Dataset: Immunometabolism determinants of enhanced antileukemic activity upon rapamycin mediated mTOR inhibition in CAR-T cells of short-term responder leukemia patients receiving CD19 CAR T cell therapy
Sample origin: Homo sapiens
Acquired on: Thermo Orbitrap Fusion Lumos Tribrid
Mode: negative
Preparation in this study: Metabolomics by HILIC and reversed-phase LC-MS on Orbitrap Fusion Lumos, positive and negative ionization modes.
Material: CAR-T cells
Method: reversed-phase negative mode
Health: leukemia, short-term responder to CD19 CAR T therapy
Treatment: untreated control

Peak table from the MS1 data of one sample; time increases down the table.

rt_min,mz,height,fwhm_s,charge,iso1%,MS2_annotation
15.67,116.929,1.4e7,3,-,-,
15.67,144.923,9.3e6,3,-,-,
15.67,115.921,7.5e6,29,-,-,
15.67,117.929,1.5e6,204,-,-,
15.67,134.895,1.5e6,7,-,-,
15.67,173.046,1.3e6,67,-,-,
15.76,381.337,1.1e6,5,1,24,
15.77,298.943,1.4e7,21,1,5,
15.77,116.928,1.1e7,5,-,-,
15.82,144.923,8.6e6,5,-,-,
15.85,116.928,1.0e7,5,-,-,
15.90,144.923,8.7e6,5,-,-,
15.93,116.928,1.1e7,5,-,-,
15.93,144.923,8.9e6,2,-,-,
15.93,326.989,1.0e6,91,-,-,
15.98,145.924,1.3e6,58,-,-,
15.99,144.923,1.1e7,13,-,-,
15.99,100.934,9.3e6,61,-,-,
15.99,132.923,5.0e6,68,-,-,
15.99,101.934,1.0e6,59,-,-,
16.00,116.928,1.1e7,11,-,-,
16.00,115.921,8.0e6,38,-,-,
16.05,451.039,7.9e5,102,-,-,
16.06,387.026,1.1e6,223,-,-,
16.07,385.010,8.2e5,101,-,-,
16.08,419.033,9.7e5,110,-,-,
16.08,241.010,8.5e5,92,-,-,
16.09,273.017,7.9e5,87,-,-,
16.10,259.001,9.7e5,94,-,-,
16.10,447.027,9.2e5,104,-,-,
16.13,383.014,1.1e6,139,-,-,
16.16,373.010,1.8e6,218,-,-,
16.17,405.017,2.0e6,99,-,-,
16.17,144.992,7.4e5,94,-,-,
16.19,358.995,2.0e6,89,-,-,
16.19,291.007,9.2e5,102,-,-,
16.24,116.929,7.6e6,2,-,-,
16.29,453.395,1.1e6,6,1,28,
16.33,391.001,2.3e6,75,-,-,
16.36,351.008,1.2e6,100,-,-,
16.36,354.983,7.4e5,67,-,-,
16.37,322.994,8.5e5,93,-,-,
16.48,389.005,1.4e6,86,-,-,
16.49,380.998,8.0e5,96,-,-,
16.50,437.023,1.6e6,100,-,-,
16.50,403.021,9.6e5,93,-,-,
16.50,324.992,9.4e5,75,-,-,
16.50,377.004,7.4e5,92,-,-,
16.51,423.385,1.2e6,6,1,37,
16.51,415.021,9.9e5,130,-,-,
16.53,307.000,1.1e6,88,-,-,
16.53,367.002,1.0e6,96,-,-,
16.53,286.993,8.5e5,87,-,-,
16.55,325.184,2.5e6,27,-,-,C18H29O3S-
16.55,371.014,1.1e6,93,-,-,
16.55,336.992,9.2e5,102,-,-,
16.55,374.989,7.8e5,94,-,-,
16.56,339.007,1.2e6,110,-,-,
16.56,399.008,1.0e6,96,-,-,
16.56,370.995,7.9e5,96,-,-,
16.59,423.008,2.4e6,58,-,-,
16.59,355.000,8.8e5,93,-,-,
16.59,413.005,8.7e5,101,-,-,
16.59,461.006,7.9e5,90,-,-,
16.60,382.995,7.8e5,78,-,-,
16.62,433.012,1.6e6,96,-,-,
16.62,339.200,1.4e6,26,1,22,
16.62,449.006,1.1e6,81,-,-,
16.62,265.148,3.0e6,48,1,14,C12H26O4S [M-H]-
16.62,368.999,1.5e6,101,-,-,
16.62,431.015,9.9e5,91,-,-,
16.62,481.012,9.6e5,94,-,-,
16.62,453.018,9.5e5,70,-,-,
16.62,415.002,8.8e5,81,-,-,
16.62,503.015,8.5e5,70,-,-,
16.65,471.009,1.0e6,79,-,-,
16.65,311.169,2.8e6,22,1,21,C17H27O3S-
16.65,356.998,2.0e6,34,-,-,
16.65,418.996,1.7e6,64,-,-,
16.65,451.002,1.6e6,58,-,-,
16.65,421.012,1.3e6,59,-,-,
16.65,469.029,1.3e6,103,-,-,
16.65,386.989,1.2e6,84,-,-,
16.65,376.985,1.1e6,32,-,-,
16.65,417.000,1.0e6,84,-,-,
16.65,384.993,1.0e6,55,-,-,
16.65,435.008,9.6e5,88,-,-,
16.65,439.002,9.5e5,60,-,-,
16.65,406.996,9.4e5,76,-,-,
16.65,350.989,8.5e5,50,-,-,
16.65,430.996,7.7e5,67,-,-,
16.65,463.002,7.7e5,86,-,-,
16.65,429.000,7.6e5,91,-,-,
16.65,435.027,7.6e5,34,-,-,
16.67,112.986,8.3e6,65,-,-,C2F3O2-
16.67,401.005,1.6e6,100,-,-,
16.67,465.018,1.6e6,87,-,-,
16.67,440.999,1.3e6,35,-,-,
16.67,505.011,1.1e6,96,-,-,
16.67,403.002,9.8e5,84,-,-,
16.67,485.024,9.4e5,58,-,-,
16.67,500.999,9.1e5,71,-,-,
16.67,547.021,8.9e5,97,-,-,
16.67,445.012,8.9e5,96,-,-,
16.67,463.022,8.8e5,96,-,-,
16.67,334.995,8.6e5,93,-,-,
16.67,529.030,8.6e5,97,-,-,
16.67,363.007,8.2e5,88,-,-,
16.67,513.018,8.1e5,94,-,-,
16.67,344.997,7.9e5,34,-,-,
16.67,565.011,7.7e5,79,-,-,
16.67,537.017,7.7e5,113,-,-,
16.67,302.988,7.7e5,87,-,-,
16.67,343.000,7.6e5,70,-,-,
16.67,466.996,7.4e5,59,-,-,
16.67,331.001,7.3e5,90,-,-,
16.68,533.005,8.1e5,93,-,-,
16.70,408.992,1.2e6,34,-,-,
16.70,280.984,8.1e5,24,-,-,
16.70,499.003,7.6e5,73,-,-,
16.71,473.005,1.2e6,70,-,-,
16.71,468.993,8.1e5,51,-,-,
16.71,455.014,1.9e6,61,-,-,
16.72,483.008,1.5e6,59,-,-,
16.72,487.020,1.5e6,93,-,-,
16.72,497.024,1.1e6,96,-,-,
16.72,519.027,9.8e5,107,-,-,
16.72,495.008,7.3e5,92,-,-,
16.74,248.960,1.4e6,19,-,-,
16.74,515.015,1.3e6,78,-,-,
16.74,316.948,1.1e6,17,-,-,
16.74,501.036,9.2e5,36,-,-,
16.74,493.012,7.8e5,89,-,-,
16.77,223.028,8.4e5,13,-,-,
16.89,396.891,7.5e5,8,-,-,
16.91,328.904,1.1e6,9,-,-,
16.91,260.916,9.4e5,11,-,-,
16.93,192.929,3.4e6,11,1,4,
16.93,146.923,2.3e6,11,-,-,
16.93,340.860,1.9e6,7,-,-,
16.93,148.919,9.0e5,10,-,-,
16.93,102.934,8.7e5,9,-,-,
16.94,158.979,2.1e6,8,1,13,
16.94,342.855,1.4e6,7,1,8,
16.97,173.926,8.8e5,16,-,-,
16.97,390.874,7.4e5,8,-,-,
16.98,322.887,1.3e6,7,-,-,
16.99,174.956,7.1e6,13,1,4,
16.99,242.944,1.1e6,14,-,-,
17.00,304.914,7.6e5,8,-,-,
17.07,830.592,1.1e6,28,-,-,PC 36:2; C44H84NO8P [M+HCOO]-
17.10,804.576,1.4e6,28,-,-,
17.10,747.566,7.8e5,22,-,-,
17.16,231.932,1.2e6,40,-,-,
17.56,180.973,8.6e5,43,-,-,
17.84,215.868,2.3e6,67,-,-,
17.84,217.865,1.5e6,64,-,-,
17.84,146.966,1.2e6,14,-,-,
17.89,146.966,1.8e6,5,-,-,
17.90,252.916,7.9e5,10,1,4,
17.91,243.899,1.1e6,5,-,-,
17.96,116.929,1.8e7,4,-,-,
17.96,205.840,3.9e6,10,-,-,
17.96,117.929,2.0e6,4,-,-,
17.96,201.802,9.7e5,6,-,-,
17.97,197.808,9.7e6,6,1,3,
17.97,195.811,8.0e6,6,-,-,
17.97,207.837,3.6e6,10,1,2,
17.97,255.822,9.7e5,6,-,-,
17.97,257.819,9.5e5,6,-,-,
17.98,116.929,1.8e7,4,-,-,
17.98,117.929,2.1e6,4,1,8,
17.98,216.854,1.2e6,6,-,-,
17.98,114.934,9.1e5,8,-,-,
17.99,115.921,9.8e5,13,1,10,
17.99,144.924,9.1e5,14,-,-,
17.99,134.895,8.1e5,11,-,-,
17.99,261.851,7.8e5,11,-,-,
17.99,224.827,7.7e5,8,-,-,
18.00,222.830,7.4e5,8,-,-,
18.01,243.899,8.5e5,4,-,-,
18.09,112.986,3.4e6,75,-,-,C2F3O2-
18.31,225.897,1.7e6,87,-,-,
18.31,352.854,9.1e5,65,-,-,
